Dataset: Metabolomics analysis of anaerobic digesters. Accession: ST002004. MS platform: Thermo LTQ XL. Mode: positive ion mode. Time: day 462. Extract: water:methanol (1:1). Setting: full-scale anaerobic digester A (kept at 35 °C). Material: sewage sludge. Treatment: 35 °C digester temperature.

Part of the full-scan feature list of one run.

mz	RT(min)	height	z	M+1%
508.332	12.05	1.2e4	-	-
384.025	12.05	1.0e4	-	-
283.069	12.05	1.0e4	-	-
148.060	12.05	7.3e3	-	-
326.067	12.07	7.5e4	-	-
81.987	12.07	7.3e4	-	-
96.921	12.07	5.8e4	-	-
360.958	12.07	3.5e4	-	-
310.099	12.07	3.3e4	-	-
610.176	12.07	1.9e4	-	-
464.305	12.07	1.5e4	-	-
146.093	12.07	1.2e4	-	-
107.967	12.07	1.1e4	-	-
346.162	12.08	1.8e4	-	-
466.623	12.08	1.2e4	-	-
306.263	12.08	9.9e3	-	-
193.143	12.08	9.5e3	-	-
217.104	12.09	1.2e4	-	-
324.077	12.11	1.4e4	-	-
80.947	12.12	4.0e4	-	-
308.088	12.12	2.7e4	-	-
269.100	12.12	1.4e4	-	-
308.101	12.14	3.5e4	-	-
324.060	12.14	1.8e4	-	-
311.095	12.14	1.4e4	-	-
285.973	12.14	1.4e4	-	-
402.047	12.14	1.2e4	-	-
165.109	12.15	6.0e4	-	-
594.204	12.15	3.8e4	-	-
118.086	12.15	2.6e4	-	-
459.634	12.15	1.9e4	-	-
138.938	12.17	3.9e4	-	-
82.026	12.17	2.7e4	-	-
471.352	12.17	2.3e4	-	-
593.702	12.17	1.7e4	-	-
368.051	12.17	8.4e3	-	-
286.107	12.18	4.3e4	-	-
222.151	12.18	1.9e4	-	-
122.945	12.18	1.1e4	-	-
294.929	12.18	1.1e4	-	-
158.912	12.18	9.0e3	-	-
493.335	12.18	7.1e3	-	-
345.170	12.20	3.8e4	-	-
458.347	12.20	1.0e4	-	-
207.159	12.20	8.5e3	-	-
61.047	12.21	1.3e4	-	-
370.294	12.21	1.2e4	-	-
451.149	12.23	3.0e4	-	-
114.892	12.23	1.1e4	-	-
308.089	12.24	2.4e4	-	-
346.163	12.24	2.1e4	-	-
217.104	12.24	1.2e4	-	-
382.028	12.26	2.5e4	-	-
136.941	12.26	9.0e3	-	-
150.094	12.26	8.0e3	-	-
420.279	12.27	8.1e3	-	-
344.166	12.29	3.6e5	-	-
326.066	12.29	7.6e4	1	16
459.136	12.29	2.3e4	-	-
286.129	12.29	1.5e4	-	-
309.098	12.30	1.5e5	-	-
268.103	12.30	3.4e4	-	-
595.196	12.30	2.7e4	-	-
268.084	12.30	1.2e4	-	-
464.304	12.30	1.0e4	-	-
305.156	12.30	7.1e3	-	-
391.283	12.32	1.1e4	-	-
79.969	12.32	7.8e3	-	-
345.166	12.33	2.3e4	-	-
325.072	12.35	9.4e4	-	-
212.086	12.35	3.7e4	-	-
98.918	12.35	1.5e4	-	-
187.998	12.35	1.0e4	-	-
114.892	12.35	7.4e3	-	-
105.042	12.36	7.4e4	-	-
386.072	12.36	2.2e4	-	-
286.126	12.36	1.2e4	-	-
151.096	12.38	1.5e4	-	-
60.044	12.38	8.8e3	-	-
121.969	12.38	8.5e3	-	-
165.109	12.39	7.5e4	-	-
458.635	12.39	4.2e4	-	-
449.216	12.39	3.3e4	-	-
217.104	12.39	1.1e4	-	-
163.132	12.39	1.0e4	-	-
697.522	12.40	2.5e4	1	38
324.077	12.40	2.1e4	-	-
602.188	12.40	1.4e4	-	-
398.002	12.40	9.1e3	-	-
326.067	12.42	7.4e4	-	-
594.206	12.42	2.3e4	-	-
508.331	12.42	9.9e3	-	-
170.128	12.45	3.3e4	-	-
164.102	12.45	1.1e4	-	-
286.107	12.46	5.5e4	-	-
311.095	12.46	1.7e4	-	-
146.093	12.46	1.3e4	-	-
325.049	12.46	1.2e4	-	-
362.025	12.46	8.8e3	-	-
267.172	12.46	7.6e3	-	-
165.109	12.48	8.9e4	-	-
308.089	12.48	2.2e4	-	-
268.096	12.49	2.5e4	-	-
222.005	12.49	2.2e4	-	-
458.637	12.49	2.1e4	-	-
420.280	12.49	1.3e4	-	-
199.180	12.49	9.5e3	-	-
375.250	12.49	9.4e3	-	-
117.113	12.51	1.0e4	-	-
480.280	12.51	1.0e4	-	-
288.109	12.52	1.7e5	-	-
595.196	12.52	1.4e4	-	-
428.054	12.52	1.1e4	-	-
164.171	12.52	9.6e3	-	-
80.947	12.54	1.9e4	-	-
610.178	12.54	1.3e4	-	-
286.097	12.57	1.8e4	-	-
286.124	12.57	1.5e4	-	-
524.304	12.57	1.1e4	-	-
270.093	12.58	1.3e4	-	-
82.026	12.60	1.7e4	-	-
325.072	12.61	9.2e4	-	-
269.101	12.61	1.1e4	-	-
117.113	12.61	8.2e3	-	-
217.104	12.63	1.2e4	-	-
83.060	12.63	7.6e3	-	-
214.083	12.64	1.3e4	-	-
466.623	12.64	8.2e3	-	-
165.109	12.66	1.1e5	-	-
286.120	12.66	6.5e4	-	-
324.076	12.66	2.6e4	-	-
308.090	12.66	2.4e4	-	-
551.354	12.66	1.4e4	-	-
294.929	12.66	1.2e4	-	-
268.085	12.66	8.8e3	-	-
420.280	12.66	8.5e3	-	-
222.152	12.67	1.9e4	-	-
64.018	12.67	1.2e4	-	-
193.143	12.67	1.0e4	-	-
158.985	12.67	8.5e3	-	-
88.075	12.69	9.7e4	-	-
601.189	12.70	1.8e4	-	-
324.061	12.70	1.3e4	-	-
166.113	12.70	1.2e4	-	-
364.091	12.72	3.6e4	-	-
289.113	12.72	1.9e4	-	-
594.204	12.72	1.5e4	-	-
305.156	12.72	9.9e3	-	-
268.097	12.73	3.6e4	-	-
311.095	12.73	1.2e4	-	-
139.990	12.73	9.1e3	-	-
74.096	12.74	1.1e5	-	-
370.295	12.74	1.0e4	-	-
123.091	12.76	2.4e5	-	-
327.070	12.76	1.4e4	-	-
258.109	12.76	1.4e4	-	-
284.084	12.76	1.2e4	-	-
344.984	12.76	1.2e4	-	-
286.044	12.76	7.7e3	-	-
104.107	12.77	3.5e4	-	-
112.895	12.77	2.7e4	-	-
328.064	12.77	7.3e3	-	-
286.108	12.80	5.6e4	-	-
286.121	12.80	4.7e4	-	-
101.071	12.80	4.0e4	-	-
114.893	12.80	1.4e4	-	-
234.917	12.80	1.0e4	-	-
204.141	12.82	2.6e4	-	-
242.087	12.82	2.1e4	-	-
435.250	12.82	1.7e4	-	-
286.101	12.82	1.6e4	-	-
464.306	12.82	1.4e4	-	-
183.047	12.82	1.2e4	-	-
288.202	12.82	1.2e4	-	-
193.141	12.82	7.4e3	-	-
131.162	12.83	9.8e3	-	-
158.912	12.83	8.0e3	-	-
178.125	12.85	5.4e4	-	-
151.096	12.85	1.6e4	-	-
308.088	12.85	1.2e4	-	-
241.049	12.85	1.2e4	-	-
61.047	12.85	7.7e3	-	-
96.921	12.88	2.8e4	-	-
206.045	12.89	7.4e3	-	-
286.108	12.91	4.5e4	-	-
199.180	12.91	8.4e3	-	-
164.106	12.92	4.7e4	-	-
146.093	12.92	1.5e4	-	-
324.079	12.92	1.2e4	-	-
146.018	12.92	1.0e4	-	-
124.086	12.92	1.0e4	-	-
117.113	12.92	9.7e3	-	-
77.071	12.94	1.5e4	-	-
166.114	12.94	1.3e4	-	-
324.061	12.94	1.2e4	-	-
277.061	12.94	1.2e4	-	-
243.287	12.94	1.1e4	-	-
309.098	12.95	7.0e4	-	-
326.067	12.95	5.9e4	-	-
176.139	12.95	3.2e4	-	-
164.118	12.95	1.4e4	-	-
294.928	12.95	1.2e4	-	-
286.097	12.97	1.5e4	-	-
459.136	12.98	1.5e4	-	-
402.047	12.98	1.2e4	-	-
158.984	12.98	1.1e4	-	-
270.093	12.98	1.1e4	-	-
267.171	12.98	7.9e3	-	-
98.975	12.98	7.3e3	-	-
455.347	13.00	1.1e4	-	-
480.279	13.00	1.0e4	-	-
164.079	13.00	9.4e3	-	-
146.099	13.00	7.8e3	-	-
168.122	13.01	1.1e4	-	-
123.091	13.03	3.7e5	-	-
507.328	13.03	2.8e4	-	-
309.098	13.04	5.7e4	-	-
326.067	13.04	5.3e4	-	-
338.967	13.04	1.4e4	-	-
165.109	13.06	1.6e5	-	-
391.284	13.06	1.1e4	-	-
463.302	13.07	3.9e4	-	-
391.223	13.07	1.2e4	-	-
360.958	13.07	1.1e4	-	-
256.964	13.07	1.1e4	-	-
83.060	13.07	1.1e4	-	-
508.331	13.07	7.3e3	-	-
192.141	13.09	9.5e4	-	-
286.123	13.09	2.6e4	-	-
122.964	13.09	1.6e4	-	-
346.162	13.09	8.6e3	-	-
286.098	13.10	1.4e4	-	-
284.084	13.10	1.3e4	-	-
165.115	13.10	1.3e4	-	-
270.093	13.10	7.5e3	-	-
180.987	13.12	1.8e4	-	-
146.094	13.12	1.3e4	-	-
82.026	13.12	1.2e4	-	-
98.918	13.12	1.2e4	-	-
80.947	13.12	1.0e4	-	-
261.130	13.12	9.1e3	-	-
324.062	13.13	1.1e4	-	-
217.104	13.15	1.1e4	-	-
114.091	13.15	8.2e3	-	-
81.044	13.15	7.2e3	-	-
100.112	13.16	7.2e3	-	-
123.091	13.19	3.7e5	-	-
101.070	13.19	4.8e4	-	-
98.000	13.19	7.8e3	-	-
136.940	13.20	3.0e5	-	-
64.016	13.20	1.1e4	-	-
118.086	13.22	4.2e4	-	-
105.042	13.22	3.6e4	-	-
96.921	13.22	2.7e4	-	-
286.127	13.22	1.6e4	-	-
193.142	13.22	9.2e3	-	-
274.273	13.23	8.1e3	-	-
183.047	13.25	1.1e4	-	-
123.091	13.26	3.5e5	-	-
140.001	13.26	1.2e5	-	-
480.279	13.26	7.9e3	-	-
77.071	13.28	2.1e4	-	-
82.026	13.28	1.1e4	-	-
286.120	13.31	3.7e4	-	-
288.117	13.31	1.7e4	-	-
306.263	13.32	9.8e3	-	-
123.091	13.34	3.6e5	-	-
325.073	13.34	6.7e4	-	-
370.295	13.34	1.2e4	-	-
104.107	13.35	2.3e4	-	-
166.113	13.35	1.3e4	-	-
117.113	13.35	1.1e4	-	-
158.984	13.35	1.0e4	-	-
268.097	13.37	3.2e4	-	-
546.399	13.38	1.2e4	-	-
398.001	13.38	1.1e4	-	-
207.158	13.38	1.1e4	-	-
309.098	13.40	3.3e4	-	-
105.042	13.40	3.1e4	-	-
391.224	13.40	8.2e3	-	-
123.091	13.41	3.9e5	-	-
146.099	13.41	1.1e4	-	-
164.098	13.41	1.0e4	-	-
112.895	13.43	3.2e4	-	-
200.026	13.43	1.4e4	-	-
311.095	13.43	1.1e4	-	-
163.132	13.43	9.8e3	-	-
136.941	13.43	9.8e3	-	-
286.254	13.43	9.1e3	-	-
164.106	13.44	4.1e4	-	-
151.096	13.44	1.3e4	-	-
391.284	13.44	9.5e3	-	-
267.172	13.44	8.5e3	-	-
131.162	13.44	7.8e3	-	-
144.982	13.44	7.1e3	-	-
98.918	13.46	1.2e4	-	-
123.091	13.47	3.3e5	-	-
346.051	13.47	1.1e4	-	-
243.287	13.47	1.1e4	-	-
59.073	13.47	9.9e3	-	-
551.354	13.47	8.2e3	-	-
165.109	13.49	2.1e5	-	-
326.068	13.49	3.9e4	1	25
309.098	13.49	2.9e4	-	-
268.103	13.49	2.0e4	-	-
83.060	13.49	1.0e4	-	-
82.970	13.49	7.9e3	-	-
194.566	13.49	7.6e3	-	-
184.045	13.49	7.0e3	-	-
164.079	13.52	8.1e3	-	-
192.141	13.53	1.0e5	1	7
419.276	13.53	4.1e4	-	-
289.113	13.53	1.1e4	-	-
96.921	13.55	2.7e4	-	-
268.098	13.55	2.1e4	-	-
305.157	13.55	9.6e3	-	-
286.254	13.55	8.2e3	-	-
309.099	13.56	2.6e4	-	-
165.109	13.58	2.6e5	-	-
164.104	13.58	2.9e4	-	-
124.094	13.58	2.2e4	-	-
310.092	13.58	1.7e4	-	-
261.130	13.58	1.1e4	-	-
464.305	13.58	1.0e4	-	-
74.096	13.59	1.6e5	-	-
101.070	13.59	4.7e4	-	-
60.045	13.59	1.1e4	-	-
508.331	13.59	9.0e3	-	-
286.106	13.62	2.0e4	-	-
269.098	13.62	8.0e3	-	-
200.018	13.64	2.5e4	-	-
180.978	13.65	2.6e5	-	-
200.027	13.65	2.6e4	-	-
200.016	13.65	1.7e4	-	-
59.061	13.65	1.6e4	-	-
164.124	13.65	8.2e3	-	-
158.012	13.67	2.9e5	-	-
165.109	13.67	2.7e5	-	-
338.967	13.67	8.7e4	-	-
98.975	13.67	3.6e4	-	-
356.472	13.67	2.0e4	-	-
131.117	13.68	1.3e5	-	-
262.042	13.68	1.4e4	-	-
159.999	13.68	1.3e4	-	-
82.026	13.68	1.2e4	-	-
317.989	13.70	2.1e4	-	-
277.477	13.70	1.8e4	-	-
278.955	13.71	5.9e4	-	-
105.042	13.71	2.6e4	-	-
198.950	13.71	2.3e4	-	-
324.061	13.71	1.0e4	-	-
124.086	13.71	1.0e4	-	-
200.003	13.71	7.8e3	-	-
184.045	13.73	2.8e4	-	-
158.984	13.73	2.3e4	-	-
146.093	13.73	1.9e4	-	-
166.113	13.73	1.6e4	-	-
185.021	13.73	1.3e4	-	-
420.971	13.73	1.2e4	-	-
139.989	13.73	1.1e4	-	-
192.052	13.73	1.1e4	-	-
200.063	13.73	9.6e3	-	-
72.879	13.73	7.8e3	-	-
240.999	13.74	8.6e4	-	-
384.082	13.74	4.1e4	-	-
141.005	13.74	2.2e4	-	-
436.944	13.74	1.3e4	-	-
320.523	13.74	1.1e4	-	-
330.897	13.74	9.6e3	-	-
339.970	13.74	9.3e3	-	-
139.998	13.74	8.6e3	-	-
200.019	13.76	5.6e4	-	-
200.018	13.76	3.8e4	-	-
200.014	13.76	1.6e4	-	-
150.094	13.76	1.3e4	-	-
181.031	13.76	1.2e4	-	-
261.047	13.76	1.2e4	-	-
143.994	13.76	1.2e4	-	-
165.013	13.76	1.1e4	-	-
282.013	13.76	1.0e4	-	-
159.015	13.76	9.6e3	-	-
222.004	13.77	8.0e4	1	12
104.992	13.77	5.1e4	-	-
200.026	13.77	4.8e4	-	-
81.520	13.77	1.8e4	-	-
191.022	13.77	1.4e4	-	-
301.984	13.77	1.2e4	-	-
290.512	13.77	9.3e3	-	-
480.279	13.77	9.2e3	-	-
306.263	13.77	8.2e3	-	-
360.958	13.77	7.4e3	-	-
59.060	13.78	3.9e4	-	-
98.975	13.78	3.1e4	-	-
118.086	13.78	2.4e4	-	-
288.117	13.78	1.1e4	-	-
257.977	13.78	1.0e4	-	-
199.982	13.78	9.5e3	-	-
164.120	13.80	1.8e4	-	-
355.945	13.80	1.1e4	-	-
117.113	13.80	1.1e4	-	-
